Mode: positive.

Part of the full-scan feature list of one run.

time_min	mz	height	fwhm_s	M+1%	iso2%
16.79	392.289	2.0e1	5	-	-
16.79	217.104	2.0e1	6	-	-
16.79	714.671	1.9e1	6	-	-
16.79	301.148	1.7e1	4	-	-
16.79	556.474	1.5e1	7	-	-
16.79	355.282	1.5e1	7	-	-
16.79	649.638	3.2e1	9	-	-
16.79	560.511	3.0e1	6	-	-
16.79	170.097	1.2e1	5	-	-
16.80	563.534	3.0e1	8	-	-
16.80	304.978	2.9e1	6	-	-
16.80	550.191	2.8e1	4	-	-
16.80	508.483	2.6e1	10	-	-
16.80	575.527	2.5e1	8	-	-
16.80	600.545	2.4e1	12	-	-
16.80	492.452	1.2e1	4	-	-
16.80	383.279	1.0e1	3	-	-
16.81	624.644	4.5e1	10	-	-
16.81	579.567	4.2e1	4	-	-
16.81	688.662	3.8e1	5	-	-
16.81	574.533	3.4e1	7	-	-
16.81	603.568	3.1e1	13	-	-
16.81	665.657	3.0e1	5	-	-
16.81	633.618	2.6e1	10	-	-
16.81	643.592	2.0e1	13	-	-
16.81	436.363	1.5e1	4	-	-
16.81	399.301	1.5e1	4	-	-
16.81	564.201	1.3e1	4	-	-
16.82	664.679	4.8e1	4	-	-
16.82	638.665	4.3e1	9	-	-
16.82	534.504	3.1e1	15	-	-
16.82	565.552	3.0e1	5	-	-
16.82	821.556	2.2e1	6	-	-
16.82	550.176	2.1e1	6	-	-
16.82	146.986	2.0e1	4	-	-
16.82	667.703	1.4e1	6	-	-
16.83	660.651	4.1e1	5	-	-
16.83	565.540	2.8e1	4	-	-
16.83	542.559	2.2e1	5	-	-
16.83	185.118	1.3e1	5	-	-
16.83	509.483	1.2e1	6	-	-
16.83	102.095	1.2e1	3	-	-
16.84	659.624	3.0e1	6	-	-
16.84	642.605	2.9e1	7	-	-
16.84	617.581	2.6e1	3	-	-
16.84	186.151	2.1e1	5	-	-
16.84	558.497	1.9e1	4	-	-
16.84	507.471	1.8e1	5	-	-
16.84	524.521	4.3e1	8	-	-
16.84	644.616	3.6e1	6	-	-
16.84	215.125	3.5e1	6	-	-
16.84	555.582	2.0e1	6	-	-
16.84	501.341	1.4e1	5	-	-
16.84	419.329	1.1e1	4	-	-
16.85	651.661	3.1e1	7	-	-
16.85	704.696	3.0e1	6	-	-
16.85	575.537	2.6e1	3	-	-
16.85	720.728	2.3e1	8	-	-
16.86	678.688	4.6e1	9	-	-
16.86	273.169	4.5e1	5	-	-
16.86	686.656	3.2e1	4	-	-
16.86	605.583	3.0e1	5	-	-
16.86	628.578	3.0e1	14	-	-
16.86	700.678	2.5e1	6	-	-
16.86	520.487	2.3e1	6	-	-
16.86	259.150	1.8e1	8	-	-
16.86	533.481	1.5e1	6	-	-
16.86	681.704	1.5e1	7	-	-
16.87	658.618	4.1e1	14	-	-
16.87	674.656	3.6e1	4	-	-
16.87	556.581	2.4e1	5	-	-
16.87	525.519	2.2e1	3	-	-
16.87	124.089	1.3e1	15	-	-
16.87	173.077	1.1e1	5	-	-
16.88	158.965	5.0e1	20	-	-
16.88	595.599	3.5e1	9	-	-
16.88	615.574	2.2e1	8	-	-
16.88	527.544	1.6e1	6	-	-
16.88	484.482	1.5e1	5	-	-
16.88	500.520	1.5e1	10	-	-
16.88	514.539	1.3e1	6	-	-
16.88	761.774	1.0e1	5	-	-
16.89	593.582	3.9e1	12	-	-
16.89	591.566	3.8e1	5	-	-
16.89	693.707	1.7e1	6	-	-
16.90	662.662	4.4e1	7	-	-
16.90	512.526	3.1e1	9	-	-
16.90	670.621	2.6e1	7	-	-
16.90	355.291	2.2e1	4	-	-
16.90	640.569	1.8e1	4	-	-
16.90	701.658	1.3e1	6	-	-
16.90	632.602	5.1e1	7	-	-
16.90	609.616	4.1e1	31	-	-
16.90	702.696	3.0e1	4	70	-
16.90	569.586	2.4e1	4	-	-
16.90	359.236	2.1e1	7	-	-
16.90	575.528	2.0e1	4	-	-
16.90	541.554	1.8e1	7	-	-
16.90	627.553	1.7e1	4	-	-
16.90	495.482	1.2e1	6	-	-
